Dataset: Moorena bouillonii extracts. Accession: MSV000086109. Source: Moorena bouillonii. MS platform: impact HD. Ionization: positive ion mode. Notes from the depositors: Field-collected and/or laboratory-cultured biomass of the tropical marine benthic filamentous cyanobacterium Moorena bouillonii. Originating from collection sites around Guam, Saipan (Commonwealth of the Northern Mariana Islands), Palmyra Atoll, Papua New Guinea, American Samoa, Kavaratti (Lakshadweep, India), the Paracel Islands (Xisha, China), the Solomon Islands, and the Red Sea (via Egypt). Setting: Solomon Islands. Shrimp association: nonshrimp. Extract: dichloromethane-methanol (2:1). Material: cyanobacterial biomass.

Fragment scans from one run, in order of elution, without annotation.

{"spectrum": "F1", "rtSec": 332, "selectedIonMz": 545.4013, "mz": [177.0682,178.0718,193.1015,207.0823,208.0834,253.1265,283.1380,329.1853,330.1874,437.3224], "intensity": [100,8,2,61,11,13,9,6,4,4]}

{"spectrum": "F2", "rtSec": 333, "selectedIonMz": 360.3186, "mz": [103.0264,105.0418,106.0448,122.0706,256.2514,360.3183], "intensity": [3,100,7,17,6,26]}

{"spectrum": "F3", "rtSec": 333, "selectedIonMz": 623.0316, "mz": [289.9315,331.9443,351.9517,393.9637,413.9706,415.9666,455.9833,457.9794,475.9901,477.9855,540.0046,541.0071,558.0158,623.0311], "intensity": [6,8,7,16,10,11,15,4,16,30,81,9,25,100]}

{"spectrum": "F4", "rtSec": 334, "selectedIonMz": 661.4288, "mz": [177.0688,207.0821,208.0864,253.1251,283.1397,284.1426,403.8980,459.2827,521.3179,553.3431,604.3501,629.4019,630.4092,659.4138], "intensity": [72,100,6,10,63,5,6,6,7,14,6,10,6,12]}

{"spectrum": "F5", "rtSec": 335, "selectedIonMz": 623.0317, "mz": [289.9335,331.9456,351.9518,393.9650,413.9718,415.9662,455.9832,457.9788,475.9895,477.9858,540.0047,541.0068,558.0156,623.0319], "intensity": [5,8,6,16,12,10,15,5,17,29,81,9,25,100]}

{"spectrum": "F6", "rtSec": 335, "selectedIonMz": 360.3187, "mz": [79.0214,103.0275,105.0417,106.0458,122.0704,256.2506,360.3185], "intensity": [3,3,100,7,18,5,27]}

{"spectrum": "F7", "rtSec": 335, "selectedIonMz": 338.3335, "mz": [71.0534,88.0808,97.0715,135.0918,142.0968,170.1331,184.1495,198.1670,254.2326,256.2501,268.2497,282.2675,296.2791,338.3344], "intensity": [8,8,8,10,8,15,12,11,7,27,7,7,8,100]}

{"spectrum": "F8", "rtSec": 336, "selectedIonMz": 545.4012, "mz": [163.0495,177.0683,178.0705,193.1003,207.0821,208.0840,221.1006,253.1264,283.1405,329.1862,349.1927,437.3161,493.9977,543.4380], "intensity": [5,100,15,5,62,10,5,8,7,6,23,5,5,6]}

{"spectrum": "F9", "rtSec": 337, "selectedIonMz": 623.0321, "mz": [289.9323,331.9448,351.9532,393.9649,413.9715,415.9677,455.9832,457.9786,475.9904,477.9859,540.0047,541.0078,558.0152,623.0317], "intensity": [6,8,6,16,11,12,14,4,16,31,81,8,26,100]}

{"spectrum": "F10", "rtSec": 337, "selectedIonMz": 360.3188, "mz": [103.0251,105.0418,106.0455,122.0708,256.2512,360.3179], "intensity": [2,100,9,18,5,27]}

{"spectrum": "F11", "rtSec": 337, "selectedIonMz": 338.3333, "mz": [83.0528,88.0810,121.0732,142.1009,156.1177,170.1342,184.1495,198.1679,212.1851,254.2307,256.2512,268.2520,296.3190,338.3323], "intensity": [6,15,9,12,24,21,13,9,8,7,24,12,6,100]}

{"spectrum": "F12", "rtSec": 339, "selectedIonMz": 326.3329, "mz": [74.0259,88.0472,102.0638,109.0717,116.0829,130.0981,144.1189,256.2507,257.2518,258.2561,284.2811,285.2688,326.3326], "intensity": [1,3,4,1,1,1,1,43,5,1,1,1,100]}

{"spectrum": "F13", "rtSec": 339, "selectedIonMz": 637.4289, "mz": [177.0688,178.0716,207.0815,253.1261,283.1392,435.2816,529.3493,545.2537,573.3771,605.2743,605.3979,606.2812,634.1509,635.1479], "intensity": [69,7,65,9,19,11,20,17,8,12,14,8,74,100]}

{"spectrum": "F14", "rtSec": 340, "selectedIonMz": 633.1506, "mz": [177.0688,207.0822,223.0481,225.0439,283.1399,286.9960,299.0528,301.0496,355.0632,356.0626,357.0608,358.0603,630.2766,633.1503], "intensity": [7,17,9,7,7,6,6,7,8,8,20,6,16,100]}

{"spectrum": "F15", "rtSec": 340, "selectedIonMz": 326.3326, "mz": [88.0452,102.0626,158.1328,172.1497,256.2503,257.2542,258.2543,326.3327], "intensity": [2,3,2,1,48,7,1,100]}

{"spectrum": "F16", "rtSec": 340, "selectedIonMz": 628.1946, "mz": [223.0477,224.0484,225.0276,266.9874,281.0393,284.9979,285.9989,299.0516,300.0523,355.0618,356.0618,357.0600,359.0206,371.0944], "intensity": [52,10,24,12,14,40,10,45,12,100,37,20,23,21]}

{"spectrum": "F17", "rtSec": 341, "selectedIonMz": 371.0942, "mz": [73.0137,149.0235,250.9545,266.9872,267.9872,268.9666,270.9611,281.0364,283.0186,284.9983,285.9955,286.9958,299.0509,355.0597], "intensity": [17,8,7,35,10,15,13,14,10,100,20,14,37,11]}

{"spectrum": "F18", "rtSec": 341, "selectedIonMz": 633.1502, "mz": [177.0690,207.0822,223.0477,225.0433,283.1384,284.9981,286.9959,299.0522,301.0490,355.0622,356.0624,357.0604,630.2759,633.1500], "intensity": [5,8,8,5,5,5,7,5,6,8,7,16,6,100]}

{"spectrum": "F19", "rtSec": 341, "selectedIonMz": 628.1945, "mz": [223.0478,224.0484,225.0278,266.9860,281.0389,284.9980,285.9988,299.0506,300.0516,355.0619,356.0626,357.0605,359.0202,371.0928], "intensity": [52,10,24,11,12,38,9,50,14,100,37,20,23,21]}

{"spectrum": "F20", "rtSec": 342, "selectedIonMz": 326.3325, "mz": [88.0455,102.0622,116.0798,158.1331,172.1508,256.2498,257.2528,258.2554,326.3321], "intensity": [2,3,2,2,1,52,9,1,100]}

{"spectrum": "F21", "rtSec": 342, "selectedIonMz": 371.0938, "mz": [73.0134,149.0215,167.0346,266.9865,267.9873,268.9647,281.0395,283.0207,284.9982,285.9966,286.9961,299.0491,300.0497,355.0580], "intensity": [25,10,12,60,14,31,17,15,100,33,14,32,16,13]}

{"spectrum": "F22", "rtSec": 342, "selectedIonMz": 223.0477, "mz": [73.0125,136.9851,151.0055,169.0137,171.0030,190.9822,191.9831,192.9811,196.9617,207.0151,208.0155,208.9945,209.9958,210.9958], "intensity": [5,3,5,9,4,88,14,9,5,100,13,94,18,10]}

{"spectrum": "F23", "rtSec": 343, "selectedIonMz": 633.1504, "mz": [223.0469,224.0484,225.0399,284.9979,286.9964,299.0513,300.0521,301.0496,355.0620,356.0632,357.0598,358.0612,361.0205,633.1501], "intensity": [9,3,5,5,6,5,5,7,8,7,16,4,4,100]}

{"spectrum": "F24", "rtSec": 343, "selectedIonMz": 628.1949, "mz": [223.0480,224.0489,225.0278,266.9863,281.0394,284.9982,285.9978,299.0508,300.0517,355.0618,356.0623,357.0605,359.0208,371.0943], "intensity": [48,11,24,10,12,35,9,46,12,100,37,18,24,20]}

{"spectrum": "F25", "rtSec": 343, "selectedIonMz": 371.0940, "mz": [73.0139,266.9860,267.9899,268.9674,270.9655,281.0390,283.0195,284.9983,285.9990,286.9941,299.0513,300.0517,303.0065,355.0615], "intensity": [26,62,13,26,9,13,21,100,26,10,43,12,10,9]}

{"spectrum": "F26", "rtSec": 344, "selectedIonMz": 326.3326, "mz": [88.0444,102.0626,116.0815,158.1335,172.1471,256.2500,257.2536,284.2831,326.3322], "intensity": [2,3,1,2,2,48,7,1,100]}

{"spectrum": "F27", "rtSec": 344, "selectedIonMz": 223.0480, "mz": [96.9079,169.0113,176.9632,189.0030,190.9819,191.9809,192.9863,196.9568,207.0155,208.0151,208.9954,209.9961,210.9910,214.9729], "intensity": [3,4,4,5,58,17,4,4,75,15,100,15,9,6]}

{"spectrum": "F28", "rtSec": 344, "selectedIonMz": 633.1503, "mz": [207.0821,223.0481,225.0448,284.9990,286.9958,299.0513,300.0514,301.0482,355.0619,356.0635,357.0605,358.0592,361.0192,633.1498], "intensity": [5,8,5,5,5,7,4,7,10,7,19,6,4,100]}

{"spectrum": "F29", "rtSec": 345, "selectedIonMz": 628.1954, "mz": [223.0482,224.0481,225.0282,266.9867,281.0393,284.9981,299.0509,300.0516,355.0615,356.0625,357.0603,359.0204,371.0934,429.0834], "intensity": [47,11,25,11,13,38,46,13,100,36,20,24,23,11]}

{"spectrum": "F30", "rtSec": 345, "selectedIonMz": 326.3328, "mz": [88.0458,102.0623,116.0809,130.0957,144.1146,158.1326,172.1481,256.2500,257.2539,326.3322], "intensity": [4,3,1,1,1,2,1,52,7,100]}

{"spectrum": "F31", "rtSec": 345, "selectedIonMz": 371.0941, "mz": [73.0141,91.0274,167.0337,266.9867,268.9675,281.0399,283.0209,284.9989,285.9977,286.9938,299.0493,300.0550,303.0103,355.0604], "intensity": [26,11,8,38,31,13,11,100,18,15,34,9,9,11]}

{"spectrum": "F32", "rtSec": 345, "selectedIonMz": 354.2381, "mz": [86.9595,107.0565,111.9943,118.9904,126.0101,172.0229,236.2223,254.2343,266.9842,268.9651,284.9997,294.2170,352.3484,354.2386], "intensity": [52,9,63,44,8,15,23,10,9,10,34,23,24,100]}

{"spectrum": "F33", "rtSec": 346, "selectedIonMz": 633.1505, "mz": [177.0682,207.0820,223.0472,225.0319,283.1386,284.9982,286.9950,299.0518,301.0498,355.0627,356.0641,357.0605,358.0617,633.1505], "intensity": [7,12,8,5,8,5,5,6,5,8,7,14,4,100]}

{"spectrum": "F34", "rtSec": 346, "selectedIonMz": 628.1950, "mz": [223.0480,225.0278,266.9872,281.0385,284.9980,285.9982,299.0511,300.0514,355.0616,356.0622,357.0590,359.0223,360.0208,371.0930], "intensity": [53,23,10,12,38,10,53,15,100,33,22,27,8,20]}

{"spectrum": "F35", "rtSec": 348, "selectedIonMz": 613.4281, "mz": [163.0520,177.0687,178.0705,207.0817,208.0840,239.1106,253.1264,283.1395,411.2815,473.3192,505.3465,506.3514,549.3736,581.4006], "intensity": [8,100,10,99,14,7,7,26,10,10,18,6,7,11]}

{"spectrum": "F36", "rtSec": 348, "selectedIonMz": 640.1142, "mz": [109.0752,177.0683,178.0700,207.0815,208.0852,259.9562,260.9596,283.1396,284.1424,386.8657,387.8686,403.8942,404.8946,640.1135], "intensity": [4,14,4,15,5,100,12,12,4,62,6,44,5,27]}

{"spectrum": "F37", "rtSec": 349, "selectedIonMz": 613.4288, "mz": [163.0518,177.0686,178.0708,207.0818,208.0842,239.1103,253.1271,283.1396,411.2805,429.2918,473.3192,505.3474,549.3729,581.4025], "intensity": [9,100,9,93,11,8,7,25,8,6,10,18,4,11]}

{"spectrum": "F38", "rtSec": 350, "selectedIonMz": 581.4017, "mz": [163.0518,177.0688,207.0818,283.1393,411.2803,443.3083,473.3212,503.2432,505.3470,506.3522,535.2689,549.3745,579.2595,581.4022], "intensity": [17,39,47,12,26,13,18,19,59,18,13,13,31,100]}

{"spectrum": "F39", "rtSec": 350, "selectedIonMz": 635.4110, "mz": [177.0684,178.0713,207.0817,208.0845,253.1270,259.9557,283.1392,284.1422,337.1501,359.1950,386.8656,403.8956,633.1490,635.4097], "intensity": [49,3,100,10,5,5,71,9,3,6,4,2,9,15]}

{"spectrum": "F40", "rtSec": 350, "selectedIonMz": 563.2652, "mz": [291.1436,327.1233,329.1235,421.2342,476.2167,503.2413,504.2456,525.3295,526.3315,527.3272,535.2686,536.2719,537.2745,563.2632], "intensity": [6,32,10,6,18,63,32,43,14,18,100,43,10,63]}

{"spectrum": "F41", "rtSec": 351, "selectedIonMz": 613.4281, "mz": [163.0518,177.0686,178.0709,207.0818,208.0845,239.1108,253.1270,283.1393,411.2810,429.2925,473.3196,505.3465,506.3510,581.4008], "intensity": [8,100,9,94,10,8,7,23,9,6,9,16,5,10]}

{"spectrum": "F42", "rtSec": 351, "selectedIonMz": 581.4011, "mz": [163.0528,177.0688,207.0819,411.2826,473.3174,503.2407,504.2431,505.3484,506.3476,535.2711,536.2720,549.3742,579.2590,581.4009], "intensity": [14,44,61,26,21,34,18,54,17,26,11,20,56,100]}

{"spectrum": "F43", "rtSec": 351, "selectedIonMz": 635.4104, "mz": [177.0685,178.0715,207.0820,208.0839,253.1271,259.9560,283.1396,284.1416,329.1830,337.1495,359.1961,381.1782,633.1500,635.4109], "intensity": [44,5,100,11,4,5,68,10,3,3,4,4,5,15]}

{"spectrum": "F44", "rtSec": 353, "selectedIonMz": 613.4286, "mz": [163.0519,177.0687,178.0714,207.0818,208.0841,239.1108,253.1275,283.1396,411.2817,429.2923,473.3203,505.3464,506.3496,581.4014], "intensity": [8,100,9,92,9,6,7,22,8,5,9,17,4,11]}

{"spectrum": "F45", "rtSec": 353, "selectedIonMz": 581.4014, "mz": [177.0693,207.0822,411.2810,443.3082,473.3214,503.2413,504.2444,505.3479,506.3520,535.2682,536.2703,551.2641,579.2590,581.3995], "intensity": [23,24,12,6,9,71,28,24,9,50,17,8,100,43]}

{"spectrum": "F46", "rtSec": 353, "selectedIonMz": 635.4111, "mz": [177.0686,178.0709,207.0816,208.0840,253.1279,283.1396,284.1421,329.1835,337.1507,359.1955,381.1803,633.1503,635.4103], "intensity": [44,4,100,10,4,64,10,3,3,5,3,5,15]}

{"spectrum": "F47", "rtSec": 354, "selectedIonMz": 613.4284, "mz": [163.0516,177.0686,178.0704,207.0818,208.0851,239.1106,253.1270,283.1398,411.2805,429.2917,473.3206,505.3472,506.3511,581.4007], "intensity": [8,100,9,98,11,8,8,25,11,6,9,17,5,10]}

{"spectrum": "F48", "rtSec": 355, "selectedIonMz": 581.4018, "mz": [177.0684,207.0814,411.2812,473.3181,492.2113,503.2411,504.2444,505.2404,505.3471,535.2686,536.2729,551.2610,579.2597,581.4008], "intensity": [13,21,9,8,6,66,24,6,16,48,19,8,100,30]}

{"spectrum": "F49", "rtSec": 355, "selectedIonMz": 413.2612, "mz": [105.0417,109.0729,145.0802,161.1114,170.9875,171.0947,173.1144,188.9973,189.9970,301.1299,302.1318,303.1376,411.3397,413.2597], "intensity": [5,4,2,3,9,3,2,31,5,52,13,3,3,100]}

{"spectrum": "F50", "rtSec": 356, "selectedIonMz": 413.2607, "mz": [105.0406,109.0739,119.0582,149.0724,170.9853,188.9978,209.0659,267.1107,301.1315,302.1324,303.1324,319.1385,413.2605], "intensity": [2,2,3,2,4,29,2,2,77,10,2,2,100]}

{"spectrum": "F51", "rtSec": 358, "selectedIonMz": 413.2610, "mz": [93.0410,123.0920,131.0601,135.0890,142.0556,157.0786,170.9865,188.9971,190.0017,195.0788,267.1057,301.1298,302.1317,413.2610], "intensity": [2,2,4,4,2,2,8,17,3,3,3,50,11,100]}

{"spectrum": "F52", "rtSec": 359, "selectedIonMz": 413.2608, "mz": [91.0228,121.0754,135.0581,143.0617,147.0919,157.0796,170.9845,188.9973,251.1647,301.1303,302.1361,303.1387,411.2307,413.2595], "intensity": [3,2,2,2,2,2,12,24,2,63,13,2,3,100]}

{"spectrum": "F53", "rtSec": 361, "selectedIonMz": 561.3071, "mz": [112.9938,255.0999,291.1462,292.1467,327.1240,328.1263,329.1197,489.3520,490.3551,525.3293,526.3336,527.3274,528.3323,561.3044], "intensity": [4,5,37,5,75,11,15,33,9,100,31,36,6,8]}

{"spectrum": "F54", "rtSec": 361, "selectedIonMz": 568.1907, "mz": [149.0214,167.0348,223.0478,225.0277,237.0646,238.0657,281.0392,284.9984,299.0512,300.0521,301.0487,355.0613,356.0630,357.0612], "intensity": [11,12,37,26,100,20,27,25,77,19,12,59,18,13]}

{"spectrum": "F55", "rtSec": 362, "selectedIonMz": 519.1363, "mz": [147.0425,149.0224,167.0345,225.0274,239.0794,281.0379,299.0510,300.0514,301.0481,344.9687,415.0319,419.3192,516.4066,517.4180], "intensity": [15,31,32,18,11,35,100,29,15,22,12,22,11,16]}

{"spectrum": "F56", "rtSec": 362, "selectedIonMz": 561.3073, "mz": [255.0997,291.1451,292.1495,327.1241,328.1267,329.1227,489.3520,490.3589,525.3292,526.3322,527.3269,528.3270,559.3877,561.3077], "intensity": [4,20,4,60,10,15,17,4,100,26,32,6,3,9]}

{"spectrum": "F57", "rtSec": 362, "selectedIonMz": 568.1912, "mz": [149.0219,167.0347,223.0475,225.0279,237.0647,238.0652,281.0402,284.9973,299.0510,300.0517,355.0619,356.0640,357.0589,359.0203], "intensity": [13,11,37,25,100,21,20,30,79,25,60,22,12,11]}

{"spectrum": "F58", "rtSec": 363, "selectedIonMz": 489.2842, "mz": [255.0986,417.3287,418.3308,453.3058,454.3099,455.3052,456.3058,486.3652,487.3707,489.2870], "intensity": [4,50,9,100,24,29,3,3,4,4]}

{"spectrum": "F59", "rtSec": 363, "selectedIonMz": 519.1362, "mz": [147.0439,149.0224,167.0339,281.0408,283.0200,299.0512,300.0511,301.0481,311.2092,322.2249,344.9683,419.3190,516.4101,517.4136], "intensity": [14,28,29,38,12,100,28,13,13,12,26,45,16,25]}

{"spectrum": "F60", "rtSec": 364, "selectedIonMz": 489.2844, "mz": [255.0985,293.1973,377.1783,417.3273,418.3300,419.3332,453.3055,454.3095,455.3061,456.3114,486.3611,487.3712,487.4055,489.2838], "intensity": [3,2,4,46,10,4,100,30,28,3,7,5,4,5]}

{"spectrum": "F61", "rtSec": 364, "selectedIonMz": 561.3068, "mz": [255.0963,291.1454,327.1237,328.1266,329.1219,489.3526,525.3292,526.3339,527.3262,528.3281,535.2704,559.1297,559.3837,559.4239], "intensity": [6,14,65,13,15,15,100,28,27,5,7,7,9,5]}

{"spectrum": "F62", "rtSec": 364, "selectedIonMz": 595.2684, "mz": [325.1089,326.1113,327.1094,361.0856,362.0911,363.0839,523.3140,524.3180,525.3127,559.2908,560.2934,561.2881,562.2924,595.2698], "intensity": [73,12,13,37,7,21,62,18,17,100,30,56,12,8]}

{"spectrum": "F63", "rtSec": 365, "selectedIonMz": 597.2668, "mz": [325.1079,326.1109,327.1053,361.0870,363.0830,523.3136,524.3169,525.3111,559.2913,560.2924,561.2891,562.2927,563.2883,595.2670], "intensity": [68,14,24,33,19,62,17,20,100,29,61,16,11,7]}

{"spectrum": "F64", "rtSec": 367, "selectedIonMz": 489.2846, "mz": [265.0508,291.1814,293.2005,321.1149,322.1183,377.1796,378.1820,417.3299,453.3055,454.3079,455.3038,486.3595,487.3667,487.4017], "intensity": [14,11,5,22,6,26,12,22,100,20,31,49,27,25]}

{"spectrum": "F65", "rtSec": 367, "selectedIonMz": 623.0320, "mz": [289.9321,331.9446,351.9519,393.9647,413.9714,415.9678,455.9827,457.9796,475.9903,477.9860,540.0046,541.0068,558.0156,623.0313], "intensity": [6,11,8,21,13,13,19,6,21,36,93,11,30,100]}

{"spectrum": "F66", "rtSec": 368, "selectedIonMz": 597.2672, "mz": [325.1087,326.1116,327.1058,361.0866,363.0826,523.3134,524.3174,525.3115,559.2912,560.2955,561.2878,562.2905,563.2892,595.2687], "intensity": [76,12,22,44,19,65,22,26,100,28,64,18,9,7]}

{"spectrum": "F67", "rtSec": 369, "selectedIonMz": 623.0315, "mz": [289.9320,331.9445,351.9514,393.9641,413.9702,415.9666,455.9835,457.9780,475.9897,477.9854,540.0038,541.0082,558.0153,623.0313], "intensity": [6,11,8,19,13,10,16,5,18,34,90,11,28,100]}

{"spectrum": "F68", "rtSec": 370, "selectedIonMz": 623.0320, "mz": [289.9315,331.9442,351.9522,393.9643,413.9715,415.9664,455.9833,457.9791,475.9905,477.9859,540.0040,541.0066,558.0157,623.0314], "intensity": [7,10,7,22,14,11,19,6,20,35,90,11,30,100]}

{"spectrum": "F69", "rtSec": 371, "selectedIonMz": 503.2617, "mz": [69.0359,83.0541,97.0720,109.0738,111.0906,125.1076,135.0933,159.0958,195.0767,195.1192,231.0551,249.0672,251.0647,267.0789], "intensity": [39,50,100,10,52,27,14,12,11,12,14,31,17,15]}

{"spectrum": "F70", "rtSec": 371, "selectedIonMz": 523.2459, "mz": [109.0738,215.1029,253.0878,293.1628,297.2301,415.3114,451.2899,452.2922,453.2873,487.2665,488.2700,489.2670,491.3668,521.3928], "intensity": [8,9,9,6,7,10,100,35,26,71,13,35,15,12]}

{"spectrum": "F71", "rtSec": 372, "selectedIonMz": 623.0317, "mz": [289.9322,331.9453,351.9523,393.9641,413.9713,415.9667,455.9835,457.9796,475.9899,477.9862,540.0041,541.0078,558.0151,623.0315], "intensity": [6,11,8,21,12,11,20,6,21,36,91,11,30,100]}

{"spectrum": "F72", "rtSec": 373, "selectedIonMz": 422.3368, "mz": [114.1007,198.0737,199.0790,282.1318,310.2066,311.2090,312.2070,422.3382], "intensity": [4,44,8,2,100,24,3,28]}

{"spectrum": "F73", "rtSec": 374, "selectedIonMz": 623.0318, "mz": [289.9312,331.9456,351.9513,393.9641,413.9703,415.9670,455.9828,457.9806,475.9902,477.9858,540.0046,541.0064,558.0146,623.0319], "intensity": [5,8,8,19,12,11,16,4,16,31,82,10,26,100]}

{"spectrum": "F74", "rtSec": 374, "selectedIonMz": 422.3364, "mz": [95.0543,105.0415,114.1009,149.0010,198.0739,199.0775,310.2058,311.2081,312.1844,422.3364], "intensity": [2,2,3,3,51,9,100,25,3,32]}

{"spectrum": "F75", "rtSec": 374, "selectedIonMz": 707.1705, "mz": [223.0476,225.0439,299.0532,300.0507,301.0501,355.0636,356.0633,357.0601,358.0616,359.0210,360.0230,361.0190,430.0842,707.1696], "intensity": [8,3,5,4,4,7,7,13,5,5,4,8,3,100]}

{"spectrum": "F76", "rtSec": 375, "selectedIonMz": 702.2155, "mz": [223.0485,224.0491,225.0284,281.0377,284.9984,299.0510,355.0608,356.0638,357.0604,359.0209,360.0222,371.0937,429.0849,430.0817], "intensity": [38,10,17,13,25,36,100,33,21,41,14,30,24,10]}

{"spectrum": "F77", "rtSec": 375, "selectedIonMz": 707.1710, "mz": [223.0489,224.0486,225.0391,284.9983,299.0530,300.0523,301.0491,355.0623,356.0634,357.0602,359.0207,361.0181,431.0816,707.1698], "intensity": [7,4,5,6,7,7,6,11,10,13,6,9,7,100]}

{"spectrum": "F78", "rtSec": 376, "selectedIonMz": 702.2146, "mz": [149.0229,223.0475,225.0287,281.0386,284.9982,299.0510,341.0092,355.0623,356.0634,357.0606,359.0210,360.0215,371.0933,429.0842], "intensity": [10,37,12,13,27,40,12,100,32,17,40,11,21,18]}

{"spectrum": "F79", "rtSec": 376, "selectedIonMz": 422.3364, "mz": [114.0997,198.0730,199.0767,310.2071,311.2090,312.1874,312.2108,422.3348], "intensity": [3,51,4,100,22,3,3,27]}

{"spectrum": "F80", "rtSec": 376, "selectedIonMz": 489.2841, "mz": [107.0570,195.0830,219.1194,237.0591,319.1400,375.1987,417.3270,418.3326,453.3087,454.3113,455.3068,487.3242,487.3658,487.4118], "intensity": [6,5,7,6,5,5,100,29,54,12,15,6,8,18]}

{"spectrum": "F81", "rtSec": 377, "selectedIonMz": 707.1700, "mz": [223.0480,284.9997,286.9955,299.0525,300.0501,301.0503,355.0620,356.0633,357.0602,358.0609,359.0203,361.0197,431.0808,707.1691], "intensity": [7,4,4,5,4,7,9,9,14,4,4,8,4,100]}

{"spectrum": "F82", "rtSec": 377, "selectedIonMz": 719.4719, "mz": [177.0704,207.0821,283.2198,445.2730,467.2581,468.2657,469.2741,493.2726,494.2794,495.2892,716.7099,717.5141,717.7174,719.4717], "intensity": [3,5,2,2,15,5,1,8,2,4,7,2,4,100]}

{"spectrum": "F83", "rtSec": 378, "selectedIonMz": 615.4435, "mz": [163.0522,177.0685,178.0698,207.0818,208.0838,239.1108,253.1275,283.1389,507.3612], "intensity": [11,82,8,100,10,11,4,22,3]}

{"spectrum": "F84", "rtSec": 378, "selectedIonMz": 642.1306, "mz": [177.0700,207.0815,244.9326,259.9554,260.9615,283.1394,283.2564,386.8670,387.8691,403.8960,609.3425,610.3477,639.4299,642.1271], "intensity": [30,37,9,100,11,15,8,59,9,39,14,7,8,13]}

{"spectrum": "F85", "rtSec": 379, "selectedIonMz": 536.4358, "mz": [107.0578,119.0593,121.0751,133.0773,145.0778,147.0936,157.0794,161.1109,171.0967,173.1127,175.1283,177.1440,197.1143,444.3706], "intensity": [58,95,63,89,94,56,74,53,85,56,55,61,66,100]}

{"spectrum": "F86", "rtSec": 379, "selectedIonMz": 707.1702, "mz": [223.0479,225.0364,284.9992,299.0511,300.0536,301.0488,355.0620,356.0618,357.0610,358.0627,359.0217,361.0199,431.0844,707.1695], "intensity": [6,4,4,7,4,5,10,11,16,4,4,6,4,100]}

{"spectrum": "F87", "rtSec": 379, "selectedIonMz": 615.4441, "mz": [163.0516,177.0689,178.0706,207.0821,208.0839,239.1107,240.1128,253.1268,283.1392,284.1439,507.3608], "intensity": [11,89,9,100,10,16,2,6,26,4,3]}

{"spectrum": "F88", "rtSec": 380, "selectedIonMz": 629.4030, "mz": [205.1056,207.0808,223.0483,245.1012,284.9980,299.0517,355.0613,356.0630,359.1731,431.1996,432.2037,433.2080,627.4286,629.4014], "intensity": [14,5,4,2,3,4,6,2,7,100,26,5,3,36]}

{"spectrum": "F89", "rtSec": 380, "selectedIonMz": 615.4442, "mz": [163.0518,177.0687,178.0709,207.0818,208.0840,239.1105,253.1277,283.1393,284.1426,507.3615], "intensity": [13,95,9,100,11,16,5,26,3,3]}

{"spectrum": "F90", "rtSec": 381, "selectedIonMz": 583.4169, "mz": [109.0742,123.0914,133.0773,145.0786,159.0949,163.0525,165.1074,177.0684,178.0710,205.1419,207.0824,239.1118,283.1383,558.0128], "intensity": [12,4,4,5,6,28,5,100,12,6,56,16,6,6]}

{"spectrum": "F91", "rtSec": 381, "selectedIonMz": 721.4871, "mz": [185.0237,283.2132,284.2198,311.2480,445.2857,467.2582,468.2610,469.2641,493.2744,495.2903,496.2957,497.2977,719.4729,721.4871], "intensity": [1,1,1,3,1,13,3,1,2,15,3,1,21,100]}
